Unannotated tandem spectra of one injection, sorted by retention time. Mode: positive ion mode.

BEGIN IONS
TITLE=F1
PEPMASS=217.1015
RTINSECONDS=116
99.0471 136
102.0310 189
121.0416 143
133.0509 94
141.0961 204
142.0944 207
143.0771 170
144.0793 524
165.0895 215
181.0945 140
183.0995 226
186.0504 192
198.1167 185
199.0944 249
217.1013 999
END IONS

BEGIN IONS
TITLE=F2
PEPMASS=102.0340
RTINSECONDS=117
79.0172 422
84.9601 520
85.0261 443
88.0254 999
97.0275 436
END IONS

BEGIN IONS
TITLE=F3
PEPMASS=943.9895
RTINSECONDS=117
107.9664 102
114.0887 90
319.1420 68
397.1192 70
418.0313 76
421.1913 94
431.0111 98
435.0818 88
501.1714 84
525.0953 70
533.7036 84
565.9480 90
570.1221 124
586.9529 88
642.0084 86
663.4868 62
667.0607 68
688.1423 66
714.1503 96
716.1971 92
732.7630 78
749.1374 108
788.1055 82
793.1475 70
801.8548 94
817.0748 84
876.9941 114
943.9944 999
END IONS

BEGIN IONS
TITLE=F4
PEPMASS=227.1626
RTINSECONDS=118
93.0700 375
95.0850 941
118.0832 575
123.1195 375
132.0758 383
133.1036 649
138.1341 450
142.9630 400
149.0602 999
150.0683 533
151.1098 466
161.9247 350
173.0975 400
187.0468 491
191.1363 433
197.1050 425
208.0971 408
209.1538 441
210.1555 450
211.0965 882
225.0863 300
225.1072 358
END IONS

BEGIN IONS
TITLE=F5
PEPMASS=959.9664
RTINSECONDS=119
225.9342 406
299.9324 232
370.8633 219
409.1775 213
443.8459 213
489.8961 361
524.1075 477
541.0587 258
543.1046 226
624.0330 290
628.1367 245
670.1863 393
726.1699 213
736.6970 232
760.9476 271
773.0543 226
783.0522 309
796.8585 329
806.1165 239
811.7141 264
826.0267 219
867.8696 226
877.1475 245
898.2984 316
904.0812 226
916.7977 309
958.0060 297
959.9670 999
END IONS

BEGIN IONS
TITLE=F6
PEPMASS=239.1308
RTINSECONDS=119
89.0604 774
105.0348 341
109.0308 433
120.0834 433
129.0457 325
133.0891 441
135.1180 466
149.1347 383
159.0137 358
161.0986 275
163.0752 999
165.0998 400
195.0563 350
195.1201 341
197.0158 316
197.1972 516
203.1627 283
212.2096 142
214.0990 150
END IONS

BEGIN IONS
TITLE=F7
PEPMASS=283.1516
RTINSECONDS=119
125.0639 524
133.0830 387
141.0584 306
151.0759 604
178.1292 379
199.1337 290
205.1624 604
210.0704 653
232.8683 362
249.1080 411
265.1273 274
265.1571 475
267.1055 403
267.1282 322
273.1072 346
283.1529 999
END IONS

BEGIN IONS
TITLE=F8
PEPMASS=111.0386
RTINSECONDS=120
79.0190 365
87.0043 951
88.0217 476
91.0262 999
99.0132 619
99.9494 389
100.0189 484
111.0413 500
END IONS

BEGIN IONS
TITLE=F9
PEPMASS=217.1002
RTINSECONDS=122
95.0889 486
96.0782 568
105.0837 431
122.9079 614
141.0560 568
144.0820 999
145.0850 477
154.0914 293
155.0751 458
170.0847 578
179.0032 440
181.8873 119
183.1051 816
186.1399 504
194.9425 348
199.0973 394
217.0965 376
END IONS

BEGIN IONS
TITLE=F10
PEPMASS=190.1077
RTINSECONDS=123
90.9042 320
93.0164 380
95.0870 380
96.0938 500
101.0635 306
115.0735 425
125.0995 418
129.0570 462
131.9754 261
134.8825 291
143.1105 477
143.8559 440
143.9751 477
144.1005 999
145.1031 320
149.9443 306
154.0914 336
161.0937 358
171.1082 507
172.0970 395
190.1039 760
END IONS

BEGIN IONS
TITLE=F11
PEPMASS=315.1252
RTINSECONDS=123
86.1019 370
114.0930 296
149.0134 348
149.0585 888
150.0611 348
183.0366 385
185.9718 311
191.8710 207
192.0528 355
199.0581 414
199.1843 451
216.1205 999
219.1021 459
224.1450 584
244.0200 459
255.2195 488
257.1478 311
275.0458 474
277.1003 215
279.0828 326
281.0990 355
281.1390 340
288.9489 348
297.1469 429
307.1887 422
312.0334 444
313.1440 259
313.1968 289
END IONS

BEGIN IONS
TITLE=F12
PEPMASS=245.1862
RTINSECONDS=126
86.0966 999
132.0274 427
147.1145 442
153.0911 458
175.0280 480
178.1213 519
181.0865 458
186.1291 252
187.1312 359
192.0114 359
194.9397 503
202.9758 275
205.0088 282
205.0372 267
209.1654 541
210.1239 320
211.1308 450
216.0583 343
229.1429 420
229.1730 313
231.8078 496
245.1888 747
END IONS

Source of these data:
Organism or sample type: Homo sapiens
Mass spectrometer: maXis
Study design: Skin swabs from a single volunteer were collected at psoriasis lesions and at nearby healthy skin to compare skin metabolites. The design is a pilot observational comparison of lesional versus healthy skin, with blanks and empty swabs.
Sample: material: skin swab; method: C18 reverse phase, ESI positive, maXis; extract: ethanol-water (1:1); clinical group: healthy
Title: Metabolites of psoriasis vs healthy skin Pilot study
